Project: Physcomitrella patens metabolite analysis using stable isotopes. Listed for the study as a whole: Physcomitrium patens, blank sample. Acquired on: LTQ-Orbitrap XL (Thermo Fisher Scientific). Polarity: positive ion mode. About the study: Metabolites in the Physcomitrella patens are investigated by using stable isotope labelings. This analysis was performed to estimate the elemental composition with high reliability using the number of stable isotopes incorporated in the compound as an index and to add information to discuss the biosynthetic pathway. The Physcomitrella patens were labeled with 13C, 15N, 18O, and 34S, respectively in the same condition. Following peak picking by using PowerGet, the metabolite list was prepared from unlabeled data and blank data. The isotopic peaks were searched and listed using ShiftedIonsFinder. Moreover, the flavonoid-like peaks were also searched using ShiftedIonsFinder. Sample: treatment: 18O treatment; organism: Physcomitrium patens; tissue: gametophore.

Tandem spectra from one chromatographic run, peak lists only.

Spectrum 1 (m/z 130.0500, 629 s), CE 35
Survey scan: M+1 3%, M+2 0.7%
BEGIN PEAKS
  84.103	100
END PEAKS

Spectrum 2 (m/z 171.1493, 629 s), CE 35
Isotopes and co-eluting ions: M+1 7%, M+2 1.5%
BEGIN PEAKS
  89.107	100
  153.165	17
END PEAKS

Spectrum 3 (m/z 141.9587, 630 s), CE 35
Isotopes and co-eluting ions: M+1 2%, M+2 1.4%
BEGIN PEAKS
  98.037	100
  114.109	9
END PEAKS

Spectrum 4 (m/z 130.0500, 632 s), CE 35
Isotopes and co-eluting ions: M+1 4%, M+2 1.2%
BEGIN PEAKS
  84.094	100
END PEAKS

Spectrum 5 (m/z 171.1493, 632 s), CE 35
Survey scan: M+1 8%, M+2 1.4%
BEGIN PEAKS
  72.104	100
  93.033	5
  111.002	15
  127.077	5
  129.161	8
  138.975	5
  143.096	8
END PEAKS

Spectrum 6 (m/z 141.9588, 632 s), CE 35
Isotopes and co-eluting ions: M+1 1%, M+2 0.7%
BEGIN PEAKS
  98.033	100
  114.011	11
END PEAKS

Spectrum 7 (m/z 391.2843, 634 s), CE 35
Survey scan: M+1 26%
BEGIN PEAKS
  149.040	100
  167.011	24
  260.138	11
  279.009	35
END PEAKS

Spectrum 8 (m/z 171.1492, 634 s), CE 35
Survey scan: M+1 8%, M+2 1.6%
BEGIN PEAKS
  89.114	100
  153.130	39
END PEAKS

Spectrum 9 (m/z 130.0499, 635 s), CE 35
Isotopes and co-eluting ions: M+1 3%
BEGIN PEAKS
  84.108	100
END PEAKS

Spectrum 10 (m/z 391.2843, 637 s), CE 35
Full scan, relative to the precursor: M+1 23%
BEGIN PEAKS
  149.055	100
  166.985	23
  259.776	6
  278.808	31
END PEAKS

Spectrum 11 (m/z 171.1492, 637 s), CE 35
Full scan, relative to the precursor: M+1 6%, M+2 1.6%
BEGIN PEAKS
  89.117	100
  153.119	43
END PEAKS

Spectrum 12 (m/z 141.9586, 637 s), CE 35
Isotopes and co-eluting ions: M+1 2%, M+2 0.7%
BEGIN PEAKS
  98.007	100
  113.984	11
END PEAKS

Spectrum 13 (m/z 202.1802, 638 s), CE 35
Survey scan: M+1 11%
BEGIN PEAKS
  84.105	19
  130.039	27
  146.156	100
  156.038	7
  160.075	8
  161.082	18
  174.118	5
  184.109	38
END PEAKS

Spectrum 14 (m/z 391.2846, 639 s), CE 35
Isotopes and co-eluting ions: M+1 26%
BEGIN PEAKS
  149.041	100
  167.068	24
  260.037	7
  278.820	33
END PEAKS

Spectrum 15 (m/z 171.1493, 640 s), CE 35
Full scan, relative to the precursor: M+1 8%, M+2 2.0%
BEGIN PEAKS
  72.105	35
  110.995	4
  143.110	7
  153.158	100
END PEAKS

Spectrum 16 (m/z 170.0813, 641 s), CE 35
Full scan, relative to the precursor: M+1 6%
BEGIN PEAKS
  152.103	100
END PEAKS

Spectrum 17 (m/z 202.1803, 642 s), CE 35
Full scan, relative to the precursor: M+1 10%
BEGIN PEAKS
  128.152	7
  130.059	19
  146.150	100
  156.081	7
  161.071	11
  174.129	11
  184.091	42
  185.144	8
END PEAKS

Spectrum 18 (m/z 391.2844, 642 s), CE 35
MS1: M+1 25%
BEGIN PEAKS
  149.059	100
  167.014	20
  278.930	33
END PEAKS

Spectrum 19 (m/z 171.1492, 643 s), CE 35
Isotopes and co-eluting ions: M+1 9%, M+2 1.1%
BEGIN PEAKS
  111.153	5
  135.097	7
  153.074	100
END PEAKS

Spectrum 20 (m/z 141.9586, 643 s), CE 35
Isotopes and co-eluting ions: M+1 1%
BEGIN PEAKS
  98.017	100
  114.003	9
END PEAKS

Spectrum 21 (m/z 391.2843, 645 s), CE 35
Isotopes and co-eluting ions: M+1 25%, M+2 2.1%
BEGIN PEAKS
  149.051	100
  167.027	27
  278.946	32
END PEAKS

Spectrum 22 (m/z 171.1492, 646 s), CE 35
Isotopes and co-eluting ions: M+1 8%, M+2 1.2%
BEGIN PEAKS
  72.097	63
  111.079	4
  125.010	6
  130.130	5
  135.155	9
  153.163	100
END PEAKS

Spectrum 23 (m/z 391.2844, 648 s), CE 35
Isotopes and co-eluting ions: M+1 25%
BEGIN PEAKS
  149.054	100
  167.159	21
  260.106	8
  260.807	6
  279.063	33
END PEAKS

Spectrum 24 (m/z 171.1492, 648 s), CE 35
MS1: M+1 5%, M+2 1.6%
BEGIN PEAKS
  107.078	6
  125.070	6
  130.044	8
  139.089	8
  143.181	6
  153.126	100
END PEAKS

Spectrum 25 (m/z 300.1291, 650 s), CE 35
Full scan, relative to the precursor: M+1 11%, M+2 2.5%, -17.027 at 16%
BEGIN PEAKS
  103.089	15
  121.022	87
  281.852	14
  282.771	100
END PEAKS

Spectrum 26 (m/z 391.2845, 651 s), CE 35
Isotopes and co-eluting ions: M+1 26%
BEGIN PEAKS
  149.043	100
  167.027	28
  260.067	10
  260.760	5
  278.834	35
END PEAKS

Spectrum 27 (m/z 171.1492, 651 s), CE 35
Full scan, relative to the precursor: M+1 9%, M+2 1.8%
BEGIN PEAKS
  72.106	18
  89.125	100
  153.095	18
END PEAKS

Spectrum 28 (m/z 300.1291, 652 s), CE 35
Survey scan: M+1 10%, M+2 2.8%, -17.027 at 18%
BEGIN PEAKS
  121.152	100
  282.035	18
  282.834	92
END PEAKS

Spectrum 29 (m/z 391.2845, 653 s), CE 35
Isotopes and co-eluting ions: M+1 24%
BEGIN PEAKS
  149.052	100
  166.969	25
  279.111	26
END PEAKS

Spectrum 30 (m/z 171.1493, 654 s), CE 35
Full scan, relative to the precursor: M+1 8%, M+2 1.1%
BEGIN PEAKS
  72.070	100
  100.922	8
  109.139	5
  111.141	15
  125.155	9
  135.136	14
  143.137	15
  153.148	86
  153.938	5
END PEAKS

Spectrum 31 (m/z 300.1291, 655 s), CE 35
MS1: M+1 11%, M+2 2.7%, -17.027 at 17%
BEGIN PEAKS
  121.111	100
  282.186	17
  282.788	92
END PEAKS

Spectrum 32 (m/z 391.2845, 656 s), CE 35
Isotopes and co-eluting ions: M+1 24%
BEGIN PEAKS
  149.029	100
  167.120	24
  279.092	23
END PEAKS

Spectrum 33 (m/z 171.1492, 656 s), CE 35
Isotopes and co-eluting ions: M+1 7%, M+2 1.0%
BEGIN PEAKS
  89.096	100
  153.185	11
END PEAKS

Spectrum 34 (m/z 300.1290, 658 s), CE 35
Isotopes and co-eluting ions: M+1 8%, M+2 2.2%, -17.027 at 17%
BEGIN PEAKS
  103.103	14
  121.023	100
  281.966	22
  282.831	95
END PEAKS

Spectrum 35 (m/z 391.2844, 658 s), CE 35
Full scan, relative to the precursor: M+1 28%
BEGIN PEAKS
  149.114	100
  167.023	27
  279.004	27
END PEAKS

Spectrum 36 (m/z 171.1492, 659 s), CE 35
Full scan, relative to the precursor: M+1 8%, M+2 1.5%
BEGIN PEAKS
  89.124	100
  153.130	10
END PEAKS

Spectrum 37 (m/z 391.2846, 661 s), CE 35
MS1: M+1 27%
BEGIN PEAKS
  149.130	100
  167.003	22
  278.880	38
END PEAKS

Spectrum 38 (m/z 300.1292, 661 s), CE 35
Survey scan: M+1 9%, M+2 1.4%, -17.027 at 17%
BEGIN PEAKS
  121.058	98
  281.814	14
  282.760	100
END PEAKS

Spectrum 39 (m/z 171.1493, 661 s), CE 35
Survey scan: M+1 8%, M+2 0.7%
BEGIN PEAKS
  89.106	100
  153.179	10
END PEAKS

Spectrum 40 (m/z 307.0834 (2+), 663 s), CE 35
BEGIN PEAKS
  130.072	74
  242.715	28
  261.044	5
  265.968	5
  269.655	33
  275.657	48
  289.045	18
  298.534	81
  299.231	5
  355.118	100
  356.085	5
  381.057	6
  409.127	15
  484.109	62
  538.126	14
END PEAKS

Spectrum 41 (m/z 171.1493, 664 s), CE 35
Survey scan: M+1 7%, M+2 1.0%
BEGIN PEAKS
  72.097	15
  89.120	100
  153.080	8
END PEAKS

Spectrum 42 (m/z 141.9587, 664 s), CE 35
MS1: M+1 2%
BEGIN PEAKS
  98.062	100
  113.964	10
END PEAKS

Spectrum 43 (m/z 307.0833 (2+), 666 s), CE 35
BEGIN PEAKS
  130.080	86
  242.739	33
  260.880	6
  265.928	6
  269.633	32
  275.587	44
  289.138	9
  298.545	81
  355.100	100
  381.124	7
  409.158	15
  484.081	71
  538.053	17
END PEAKS

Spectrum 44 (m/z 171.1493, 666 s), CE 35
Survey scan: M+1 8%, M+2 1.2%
BEGIN PEAKS
  127.128	6
  130.071	18
  135.176	22
  143.136	12
  151.032	5
  153.097	100
  156.152	7
  167.833	4
END PEAKS

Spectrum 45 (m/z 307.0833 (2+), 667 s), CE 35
BEGIN PEAKS
  130.056	100
  131.202	8
  242.814	27
  243.652	11
  269.741	35
  270.676	8
  275.767	44
  276.656	20
  298.751	76
  299.660	32
  355.108	74
  356.187	21
  357.102	35
  409.031	10
  484.114	44
  485.125	17
  486.118	26
  538.154	13
END PEAKS

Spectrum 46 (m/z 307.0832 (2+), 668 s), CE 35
BEGIN PEAKS
  130.083	100
  242.777	26
  243.698	8
  269.797	38
  275.736	49
  276.596	12
  289.127	8
  298.711	84
  299.717	20
  355.113	98
  356.106	11
  357.097	30
  380.991	7
  409.116	12
  484.067	53
  485.063	12
  486.106	16
  538.136	13
END PEAKS

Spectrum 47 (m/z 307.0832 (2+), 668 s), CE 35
BEGIN PEAKS
  130.060	100
  131.096	7
  242.814	31
  269.751	35
  270.696	7
  275.732	41
  276.687	16
  298.552	56
  299.466	46
  355.087	83
  356.159	18
  357.159	32
  381.022	7
  409.090	12
  484.088	50
  485.061	16
  486.100	21
  538.123	13
END PEAKS

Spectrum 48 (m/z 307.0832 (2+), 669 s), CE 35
BEGIN PEAKS
  130.103	83
  131.135	5
  242.744	29
  269.734	38
  275.726	42
  298.675	97
  355.125	100
  356.070	12
  357.121	5
  381.001	6
  409.183	12
  484.079	58
  485.095	11
  538.158	13
END PEAKS

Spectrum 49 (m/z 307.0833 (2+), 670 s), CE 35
BEGIN PEAKS
  130.120	100
  242.756	28
  243.659	8
  269.723	33
  270.677	8
  275.703	43
  276.740	13
  298.711	85
  299.687	19
  355.062	93
  356.022	12
  357.122	25
  381.066	6
  409.110	15
  484.151	52
  485.175	10
  486.086	16
  538.122	13
END PEAKS

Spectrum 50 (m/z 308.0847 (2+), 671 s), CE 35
BEGIN PEAKS
  130.099	100
  242.809	30
  243.707	7
  269.783	33
  270.639	6
  275.767	42
  276.579	14
  298.580	61
  299.484	42
  355.108	92
  356.179	17
  357.137	26
  381.050	7
  409.116	13
  484.144	55
  485.160	15
  486.206	17
  538.103	13
END PEAKS

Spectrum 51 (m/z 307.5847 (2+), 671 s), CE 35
BEGIN PEAKS
  130.118	88
  242.790	30
  269.669	36
  275.679	48
  298.577	68
  299.343	21
  355.110	100
  356.125	12
  381.010	7
  409.160	15
  484.047	63
  485.101	11
  538.158	14
END PEAKS

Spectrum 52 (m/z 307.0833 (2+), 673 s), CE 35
BEGIN PEAKS
  130.100	100
  242.799	23
  243.656	9
  269.716	32
  270.657	6
  275.671	46
  276.643	11
  298.699	93
  299.651	22
  355.089	94
  356.134	13
  357.193	22
  381.063	6
  409.173	13
  484.054	51
  485.105	13
  486.159	13
  538.144	12
END PEAKS

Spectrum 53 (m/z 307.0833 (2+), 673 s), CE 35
BEGIN PEAKS
  130.122	100
  242.836	24
  243.685	6
  269.744	32
  270.698	6
  275.579	29
  276.425	22
  298.568	58
  299.435	42
  355.131	84
  356.108	14
  357.153	26
  381.047	6
  409.101	12
  484.113	53
  485.161	14
  486.138	18
  538.130	13
END PEAKS

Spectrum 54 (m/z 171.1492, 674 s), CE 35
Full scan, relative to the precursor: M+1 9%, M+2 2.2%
BEGIN PEAKS
  101.083	8
  109.069	9
  110.057	4
  125.102	12
  130.126	15
  135.148	19
  138.043	6
  143.063	14
  150.082	24
  153.122	100
END PEAKS

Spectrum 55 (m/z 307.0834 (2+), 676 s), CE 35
BEGIN PEAKS
  130.106	85
  242.736	31
  269.637	31
  275.628	47
  289.107	4
  298.593	76
  355.073	100
  381.093	7
  409.103	12
  484.104	62
  538.198	12
END PEAKS

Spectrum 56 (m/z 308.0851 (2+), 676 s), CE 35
BEGIN PEAKS
  130.094	100
  131.164	8
  242.813	27
  243.582	8
  269.781	32
  270.626	11
  275.561	27
  276.420	32
  298.558	46
  299.426	65
  355.058	77
  356.117	20
  357.087	35
  409.150	13
  484.129	45
  485.167	15
  486.166	28
  538.084	11
END PEAKS

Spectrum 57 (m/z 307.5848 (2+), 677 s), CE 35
BEGIN PEAKS
  130.093	100
  131.094	5
  242.748	34
  269.774	38
  275.706	57
  298.728	96
  299.595	4
  355.048	100
  356.123	16
  357.230	4
  381.079	6
  409.115	12
  484.103	67
  485.166	12
  538.135	17
END PEAKS

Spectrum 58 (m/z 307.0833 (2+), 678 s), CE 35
BEGIN PEAKS
  130.107	100
  242.778	30
  243.746	8
  269.712	33
  270.716	6
  275.690	40
  276.648	11
  298.689	83
  299.664	22
  355.104	85
  356.202	13
  357.192	25
  380.983	7
  409.026	14
  484.074	52
  485.094	10
  486.135	15
  538.033	13
END PEAKS

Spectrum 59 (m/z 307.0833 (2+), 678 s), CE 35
BEGIN PEAKS
  130.104	100
  131.129	8
  242.822	28
  243.726	11
  269.817	33
  270.700	8
  275.805	39
  276.641	20
  298.775	83
  299.675	38
  355.093	76
  356.184	22
  357.205	41
  409.021	12
  484.090	44
  485.123	18
  486.047	31
  538.073	9
END PEAKS

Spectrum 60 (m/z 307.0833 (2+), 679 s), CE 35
BEGIN PEAKS
  130.062	91
  131.135	5
  242.778	32
  269.684	35
  275.630	38
  276.379	6
  298.672	91
  355.099	100
  356.138	12
  380.976	5
  409.180	12
  484.040	59
  485.072	11
  538.174	19
END PEAKS

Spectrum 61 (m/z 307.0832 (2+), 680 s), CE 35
BEGIN PEAKS
  130.106	100
  242.782	33
  266.001	16
  269.694	37
  270.765	6
  275.670	43
  276.661	15
  289.013	10
  298.548	78
  299.422	36
  355.091	90
  356.256	14
  357.200	25
  409.088	12
  484.087	52
  485.240	12
  486.205	15
  538.104	14
END PEAKS

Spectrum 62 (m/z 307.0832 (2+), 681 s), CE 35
BEGIN PEAKS
  130.089	100
  131.201	8
  242.886	20
  243.670	16
  269.804	31
  270.717	20
  275.922	30
  276.636	20
  298.508	32
  299.447	78
  355.138	59
  356.084	22
  357.044	63
  409.173	9
  484.079	34
  485.128	25
  486.169	37
  538.092	10
END PEAKS

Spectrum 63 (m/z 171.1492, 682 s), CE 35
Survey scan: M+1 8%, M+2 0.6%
BEGIN PEAKS
  89.122	100
  153.131	10
END PEAKS

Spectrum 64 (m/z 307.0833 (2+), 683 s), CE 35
BEGIN PEAKS
  130.080	77
  242.693	27
  265.898	7
  269.715	40
  275.659	47
  288.940	9
  298.593	74
  299.245	5
  355.105	100
  356.087	4
  381.052	6
  409.114	17
  484.039	54
  485.164	5
  538.125	15
END PEAKS

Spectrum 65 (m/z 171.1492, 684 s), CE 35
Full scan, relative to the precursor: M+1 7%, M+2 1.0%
BEGIN PEAKS
  89.095	100
  153.190	10
END PEAKS

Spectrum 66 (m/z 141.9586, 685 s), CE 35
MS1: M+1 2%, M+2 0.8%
BEGIN PEAKS
  98.006	100
  114.196	10
END PEAKS

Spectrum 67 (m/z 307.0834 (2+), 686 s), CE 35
BEGIN PEAKS
  130.096	74
  242.551	21
  243.219	6
  265.914	7
  269.672	30
  275.626	48
  289.034	11
  298.567	60
  299.226	5
  355.072	100
  356.076	6
  381.036	4
  409.221	16
  466.073	4
  484.102	57
  485.176	5
  538.112	13
END PEAKS

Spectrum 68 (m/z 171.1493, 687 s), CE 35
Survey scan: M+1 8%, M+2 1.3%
BEGIN PEAKS
  71.071	6
  93.115	11
  101.086	6
  111.066	33
  129.939	13
  135.178	21
  139.093	12
  141.060	5
  143.029	23
  153.121	100
  159.033	5
END PEAKS

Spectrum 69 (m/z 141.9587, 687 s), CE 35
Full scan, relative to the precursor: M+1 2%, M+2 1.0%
BEGIN PEAKS
  97.997	100
  114.112	12
END PEAKS

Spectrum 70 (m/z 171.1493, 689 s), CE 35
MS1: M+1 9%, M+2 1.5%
BEGIN PEAKS
  72.082	100
  97.135	5
  101.113	6
  109.142	4
  111.018	8
  135.153	12
  143.042	6
  153.155	61
END PEAKS

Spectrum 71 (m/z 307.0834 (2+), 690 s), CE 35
BEGIN PEAKS
  130.169	90
  131.116	5
  242.632	25
  265.861	21
  269.540	31
  270.247	4
  272.880	6
  275.536	37
  288.861	23
  290.023	6
  290.872	6
  298.618	88
  355.066	100
  356.123	5
  409.106	21
  484.094	82
  485.203	8
  538.047	18
END PEAKS

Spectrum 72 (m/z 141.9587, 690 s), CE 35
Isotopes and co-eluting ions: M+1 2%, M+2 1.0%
BEGIN PEAKS
  98.006	100
  114.075	13
END PEAKS

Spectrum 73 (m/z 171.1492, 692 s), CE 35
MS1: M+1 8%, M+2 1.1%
BEGIN PEAKS
  67.078	21
  84.882	10
  87.033	6
  92.129	11
  99.035	20
  111.118	100
  113.067	23
  114.147	13
  115.110	7
  125.072	82
  139.128	49
  140.027	12
  144.128	6
  147.102	99
  147.851	49
  154.143	38
  157.985	10
  162.142	60
END PEAKS

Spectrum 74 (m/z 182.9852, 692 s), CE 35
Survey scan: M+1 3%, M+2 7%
BEGIN PEAKS
  139.057	7
  141.970	100
END PEAKS
